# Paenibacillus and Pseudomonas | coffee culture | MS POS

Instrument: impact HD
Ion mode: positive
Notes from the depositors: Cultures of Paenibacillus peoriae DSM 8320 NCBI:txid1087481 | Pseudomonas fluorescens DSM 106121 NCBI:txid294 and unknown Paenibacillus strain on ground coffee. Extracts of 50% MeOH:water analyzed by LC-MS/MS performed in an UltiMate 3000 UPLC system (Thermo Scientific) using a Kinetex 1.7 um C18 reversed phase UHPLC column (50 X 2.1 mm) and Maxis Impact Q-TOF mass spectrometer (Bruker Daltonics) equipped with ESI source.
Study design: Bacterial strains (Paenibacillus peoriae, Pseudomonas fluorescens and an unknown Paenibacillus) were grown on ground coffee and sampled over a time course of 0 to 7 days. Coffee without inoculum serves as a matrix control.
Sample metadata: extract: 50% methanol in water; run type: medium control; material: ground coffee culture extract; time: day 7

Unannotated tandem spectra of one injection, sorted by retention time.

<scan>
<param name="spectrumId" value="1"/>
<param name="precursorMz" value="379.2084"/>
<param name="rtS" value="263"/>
<ions>
  <Peak mz="80.9835" intensity="162"/>
  <Peak mz="110.0161" intensity="136"/>
  <Peak mz="131.0109" intensity="70"/>
  <Peak mz="136.0355" intensity="65"/>
  <Peak mz="137.0237" intensity="80"/>
  <Peak mz="153.0660" intensity="151"/>
  <Peak mz="160.0446" intensity="63"/>
  <Peak mz="173.0252" intensity="74"/>
  <Peak mz="175.0454" intensity="67"/>
  <Peak mz="187.0879" intensity="67"/>
  <Peak mz="195.0567" intensity="73"/>
  <Peak mz="203.0438" intensity="81"/>
  <Peak mz="208.1144" intensity="68"/>
  <Peak mz="209.1039" intensity="114"/>
  <Peak mz="210.1076" intensity="106"/>
  <Peak mz="214.0578" intensity="60"/>
  <Peak mz="218.0996" intensity="81"/>
  <Peak mz="219.1062" intensity="91"/>
  <Peak mz="221.1408" intensity="81"/>
  <Peak mz="235.1182" intensity="62"/>
  <Peak mz="246.0902" intensity="59"/>
  <Peak mz="266.1163" intensity="234"/>
  <Peak mz="267.1191" intensity="85"/>
  <Peak mz="275.1559" intensity="67"/>
  <Peak mz="292.1839" intensity="248"/>
  <Peak mz="293.1855" intensity="248"/>
  <Peak mz="294.1716" intensity="94"/>
  <Peak mz="302.1713" intensity="182"/>
  <Peak mz="303.1737" intensity="283"/>
  <Peak mz="320.1096" intensity="94"/>
  <Peak mz="335.0860" intensity="63"/>
  <Peak mz="349.1173" intensity="60"/>
  <Peak mz="376.2473" intensity="376"/>
  <Peak mz="377.1523" intensity="135"/>
  <Peak mz="377.2518" intensity="1000"/>
  <Peak mz="379.2076" intensity="416"/>
</ions>
</scan>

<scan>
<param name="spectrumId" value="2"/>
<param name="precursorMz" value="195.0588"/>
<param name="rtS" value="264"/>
<ions>
  <Peak mz="83.0110" intensity="59"/>
  <Peak mz="110.0284" intensity="208"/>
  <Peak mz="123.0020" intensity="121"/>
  <Peak mz="138.0286" intensity="1000"/>
  <Peak mz="139.0310" intensity="59"/>
  <Peak mz="195.0589" intensity="315"/>
</ions>
</scan>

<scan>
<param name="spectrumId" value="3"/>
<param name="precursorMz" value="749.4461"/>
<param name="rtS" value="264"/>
<ions>
  <Peak mz="86.0478" intensity="10"/>
  <Peak mz="120.0392" intensity="7"/>
  <Peak mz="136.0377" intensity="6"/>
  <Peak mz="398.2304" intensity="21"/>
  <Peak mz="413.2437" intensity="6"/>
  <Peak mz="416.2071" intensity="7"/>
  <Peak mz="418.2226" intensity="8"/>
  <Peak mz="436.2385" intensity="7"/>
  <Peak mz="437.2636" intensity="11"/>
  <Peak mz="485.2799" intensity="6"/>
  <Peak mz="487.2486" intensity="9"/>
  <Peak mz="523.2694" intensity="20"/>
  <Peak mz="590.3519" intensity="18"/>
  <Peak mz="592.3253" intensity="7"/>
  <Peak mz="618.3481" intensity="11"/>
  <Peak mz="636.3569" intensity="159"/>
  <Peak mz="637.3629" intensity="48"/>
  <Peak mz="638.3655" intensity="13"/>
  <Peak mz="705.4168" intensity="13"/>
  <Peak mz="731.4434" intensity="8"/>
  <Peak mz="746.4633" intensity="17"/>
  <Peak mz="747.3821" intensity="8"/>
  <Peak mz="747.4342" intensity="11"/>
  <Peak mz="749.4464" intensity="1000"/>
</ions>
</scan>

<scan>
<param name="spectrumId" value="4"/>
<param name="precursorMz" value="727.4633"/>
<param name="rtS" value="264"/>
<ions>
  <Peak mz="72.0290" intensity="86"/>
  <Peak mz="86.0481" intensity="57"/>
  <Peak mz="136.0370" intensity="49"/>
  <Peak mz="157.0998" intensity="105"/>
  <Peak mz="171.0815" intensity="57"/>
  <Peak mz="185.0978" intensity="108"/>
  <Peak mz="245.1646" intensity="78"/>
  <Peak mz="285.1632" intensity="52"/>
  <Peak mz="295.1474" intensity="244"/>
  <Peak mz="296.1490" intensity="54"/>
  <Peak mz="311.2148" intensity="42"/>
  <Peak mz="313.1594" intensity="475"/>
  <Peak mz="314.1619" intensity="98"/>
  <Peak mz="366.2244" intensity="49"/>
  <Peak mz="384.2404" intensity="149"/>
  <Peak mz="388.2125" intensity="56"/>
  <Peak mz="394.2234" intensity="639"/>
  <Peak mz="395.2276" intensity="162"/>
  <Peak mz="398.2305" intensity="53"/>
  <Peak mz="412.2353" intensity="1000"/>
  <Peak mz="413.2381" intensity="266"/>
  <Peak mz="414.2404" intensity="51"/>
  <Peak mz="416.2083" intensity="102"/>
  <Peak mz="483.2758" intensity="773"/>
  <Peak mz="484.2783" intensity="220"/>
  <Peak mz="487.2512" intensity="46"/>
  <Peak mz="596.3654" intensity="77"/>
</ions>
</scan>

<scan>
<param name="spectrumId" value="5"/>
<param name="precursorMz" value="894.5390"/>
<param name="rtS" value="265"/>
<ions>
  <Peak mz="86.0469" intensity="15"/>
  <Peak mz="120.0406" intensity="12"/>
  <Peak mz="155.0460" intensity="20"/>
  <Peak mz="183.1182" intensity="12"/>
  <Peak mz="195.0598" intensity="13"/>
  <Peak mz="216.0771" intensity="14"/>
  <Peak mz="245.1660" intensity="15"/>
  <Peak mz="295.1454" intensity="16"/>
  <Peak mz="309.1670" intensity="12"/>
  <Peak mz="311.1422" intensity="16"/>
  <Peak mz="320.1396" intensity="15"/>
  <Peak mz="327.2119" intensity="25"/>
  <Peak mz="328.2139" intensity="18"/>
  <Peak mz="354.2359" intensity="19"/>
  <Peak mz="398.2334" intensity="12"/>
  <Peak mz="408.2366" intensity="13"/>
  <Peak mz="440.3038" intensity="20"/>
  <Peak mz="441.3040" intensity="28"/>
  <Peak mz="465.2654" intensity="28"/>
  <Peak mz="467.3191" intensity="29"/>
  <Peak mz="477.2577" intensity="11"/>
  <Peak mz="510.2475" intensity="12"/>
  <Peak mz="521.2615" intensity="12"/>
  <Peak mz="553.3940" intensity="14"/>
  <Peak mz="564.3398" intensity="15"/>
  <Peak mz="575.3380" intensity="21"/>
  <Peak mz="576.3452" intensity="10"/>
  <Peak mz="635.3738" intensity="14"/>
  <Peak mz="747.4682" intensity="58"/>
  <Peak mz="748.4688" intensity="32"/>
  <Peak mz="891.4487" intensity="18"/>
  <Peak mz="891.5168" intensity="22"/>
  <Peak mz="892.3665" intensity="11"/>
  <Peak mz="892.4455" intensity="22"/>
  <Peak mz="892.5283" intensity="35"/>
  <Peak mz="894.5410" intensity="1000"/>
</ions>
</scan>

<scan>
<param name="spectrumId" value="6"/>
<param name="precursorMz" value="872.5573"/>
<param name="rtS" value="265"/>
<ions>
  <Peak mz="86.0477" intensity="131"/>
  <Peak mz="155.0468" intensity="88"/>
  <Peak mz="214.1165" intensity="75"/>
  <Peak mz="319.1620" intensity="61"/>
  <Peak mz="320.1457" intensity="551"/>
  <Peak mz="321.1473" intensity="86"/>
  <Peak mz="325.1943" intensity="41"/>
  <Peak mz="327.2124" intensity="1000"/>
  <Peak mz="328.2155" intensity="171"/>
  <Peak mz="433.2362" intensity="65"/>
  <Peak mz="440.3044" intensity="864"/>
  <Peak mz="441.3073" intensity="269"/>
  <Peak mz="442.3050" intensity="44"/>
  <Peak mz="553.3928" intensity="259"/>
  <Peak mz="554.3959" intensity="94"/>
  <Peak mz="869.4745" intensity="45"/>
  <Peak mz="870.5152" intensity="44"/>
</ions>
</scan>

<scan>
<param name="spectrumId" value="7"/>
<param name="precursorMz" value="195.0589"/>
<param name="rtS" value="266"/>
<ions>
  <Peak mz="83.0113" intensity="51"/>
  <Peak mz="110.0283" intensity="232"/>
  <Peak mz="123.0024" intensity="125"/>
  <Peak mz="138.0286" intensity="1000"/>
  <Peak mz="139.0315" intensity="64"/>
  <Peak mz="195.0590" intensity="303"/>
</ions>
</scan>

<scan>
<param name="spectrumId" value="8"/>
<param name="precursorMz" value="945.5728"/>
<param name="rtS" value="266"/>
<ions>
  <Peak mz="211.1183" intensity="6"/>
  <Peak mz="239.1139" intensity="5"/>
  <Peak mz="309.1644" intensity="5"/>
  <Peak mz="310.1671" intensity="6"/>
  <Peak mz="310.1956" intensity="7"/>
  <Peak mz="320.1434" intensity="5"/>
  <Peak mz="352.2122" intensity="7"/>
  <Peak mz="393.2389" intensity="21"/>
  <Peak mz="408.2416" intensity="10"/>
  <Peak mz="409.2436" intensity="9"/>
  <Peak mz="440.2978" intensity="5"/>
  <Peak mz="491.2870" intensity="9"/>
  <Peak mz="492.2831" intensity="7"/>
  <Peak mz="509.2937" intensity="6"/>
  <Peak mz="510.2965" intensity="8"/>
  <Peak mz="534.3235" intensity="8"/>
  <Peak mz="590.3560" intensity="8"/>
  <Peak mz="591.3578" intensity="19"/>
  <Peak mz="592.3574" intensity="8"/>
  <Peak mz="609.3681" intensity="8"/>
  <Peak mz="633.3961" intensity="9"/>
  <Peak mz="679.4089" intensity="6"/>
  <Peak mz="680.4079" intensity="16"/>
  <Peak mz="681.4087" intensity="9"/>
  <Peak mz="793.4957" intensity="6"/>
  <Peak mz="814.4742" intensity="6"/>
  <Peak mz="832.4857" intensity="27"/>
  <Peak mz="833.4863" intensity="12"/>
  <Peak mz="901.5467" intensity="6"/>
  <Peak mz="927.5481" intensity="5"/>
  <Peak mz="942.5277" intensity="6"/>
  <Peak mz="943.4839" intensity="7"/>
  <Peak mz="943.5508" intensity="6"/>
  <Peak mz="945.5734" intensity="1000"/>
</ions>
</scan>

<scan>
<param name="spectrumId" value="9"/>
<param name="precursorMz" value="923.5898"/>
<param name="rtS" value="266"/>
<ions>
  <Peak mz="196.0691" intensity="112"/>
  <Peak mz="201.0947" intensity="57"/>
  <Peak mz="245.1645" intensity="60"/>
  <Peak mz="272.1402" intensity="88"/>
  <Peak mz="281.1675" intensity="182"/>
  <Peak mz="282.1658" intensity="54"/>
  <Peak mz="295.1813" intensity="43"/>
  <Peak mz="309.1645" intensity="600"/>
  <Peak mz="310.1677" intensity="90"/>
  <Peak mz="380.2425" intensity="107"/>
  <Peak mz="408.2398" intensity="573"/>
  <Peak mz="409.2442" intensity="114"/>
  <Peak mz="465.2643" intensity="49"/>
  <Peak mz="491.2811" intensity="851"/>
  <Peak mz="492.2857" intensity="300"/>
  <Peak mz="509.2924" intensity="567"/>
  <Peak mz="510.2958" intensity="122"/>
  <Peak mz="516.3370" intensity="61"/>
  <Peak mz="590.3539" intensity="1000"/>
  <Peak mz="591.3559" intensity="299"/>
  <Peak mz="592.3615" intensity="66"/>
  <Peak mz="608.3639" intensity="336"/>
  <Peak mz="609.3681" intensity="138"/>
  <Peak mz="679.4040" intensity="736"/>
  <Peak mz="680.4077" intensity="251"/>
  <Peak mz="681.4111" intensity="68"/>
  <Peak mz="792.4905" intensity="105"/>
  <Peak mz="793.4937" intensity="72"/>
  <Peak mz="921.5501" intensity="79"/>
</ions>
</scan>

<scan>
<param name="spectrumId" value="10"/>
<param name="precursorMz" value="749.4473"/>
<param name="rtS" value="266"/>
<ions>
  <Peak mz="636.3585" intensity="46"/>
  <Peak mz="745.4515" intensity="161"/>
  <Peak mz="746.4546" intensity="1000"/>
  <Peak mz="747.4583" intensity="252"/>
  <Peak mz="749.4467" intensity="340"/>
</ions>
</scan>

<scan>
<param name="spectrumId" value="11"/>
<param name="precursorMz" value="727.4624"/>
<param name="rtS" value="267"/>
<ions>
  <Peak mz="72.0287" intensity="75"/>
  <Peak mz="86.0477" intensity="575"/>
  <Peak mz="87.0521" intensity="116"/>
  <Peak mz="136.0380" intensity="43"/>
  <Peak mz="157.0994" intensity="46"/>
  <Peak mz="173.0603" intensity="596"/>
  <Peak mz="174.0625" intensity="130"/>
  <Peak mz="185.0974" intensity="72"/>
  <Peak mz="195.0564" intensity="41"/>
  <Peak mz="199.1539" intensity="46"/>
  <Peak mz="245.1617" intensity="44"/>
  <Peak mz="286.1594" intensity="65"/>
  <Peak mz="295.1462" intensity="74"/>
  <Peak mz="297.2005" intensity="148"/>
  <Peak mz="298.2029" intensity="135"/>
  <Peak mz="313.1594" intensity="200"/>
  <Peak mz="314.1605" intensity="47"/>
  <Peak mz="325.1971" intensity="1000"/>
  <Peak mz="326.2001" intensity="771"/>
  <Peak mz="327.2042" intensity="124"/>
  <Peak mz="336.2368" intensity="73"/>
  <Peak mz="338.2505" intensity="104"/>
  <Peak mz="384.2394" intensity="77"/>
  <Peak mz="394.2218" intensity="280"/>
  <Peak mz="395.2228" intensity="58"/>
  <Peak mz="411.2932" intensity="47"/>
  <Peak mz="412.2359" intensity="396"/>
  <Peak mz="413.2346" intensity="78"/>
  <Peak mz="438.2877" intensity="461"/>
  <Peak mz="439.2924" intensity="684"/>
  <Peak mz="440.2928" intensity="156"/>
  <Peak mz="483.2742" intensity="291"/>
  <Peak mz="484.2781" intensity="104"/>
  <Peak mz="552.3834" intensity="115"/>
  <Peak mz="725.4131" intensity="44"/>
</ions>
</scan>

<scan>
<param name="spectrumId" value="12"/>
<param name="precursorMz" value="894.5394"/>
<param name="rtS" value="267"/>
<ions>
  <Peak mz="86.0482" intensity="14"/>
  <Peak mz="120.0389" intensity="7"/>
  <Peak mz="136.0358" intensity="9"/>
  <Peak mz="195.0590" intensity="8"/>
  <Peak mz="216.0762" intensity="8"/>
  <Peak mz="239.1530" intensity="7"/>
  <Peak mz="320.1458" intensity="13"/>
  <Peak mz="321.1491" intensity="10"/>
  <Peak mz="327.2116" intensity="17"/>
  <Peak mz="328.2153" intensity="9"/>
  <Peak mz="352.2451" intensity="11"/>
  <Peak mz="412.2319" intensity="16"/>
  <Peak mz="440.3033" intensity="12"/>
  <Peak mz="441.3076" intensity="18"/>
  <Peak mz="442.3072" intensity="7"/>
  <Peak mz="465.3338" intensity="12"/>
  <Peak mz="483.2727" intensity="29"/>
  <Peak mz="575.3396" intensity="11"/>
  <Peak mz="576.3403" intensity="5"/>
  <Peak mz="578.4272" intensity="6"/>
  <Peak mz="581.2940" intensity="7"/>
  <Peak mz="596.3633" intensity="13"/>
  <Peak mz="597.3677" intensity="7"/>
  <Peak mz="747.4674" intensity="54"/>
  <Peak mz="748.4717" intensity="18"/>
  <Peak mz="749.4756" intensity="7"/>
  <Peak mz="891.4877" intensity="6"/>
  <Peak mz="892.5208" intensity="20"/>
  <Peak mz="894.5416" intensity="1000"/>
</ions>
</scan>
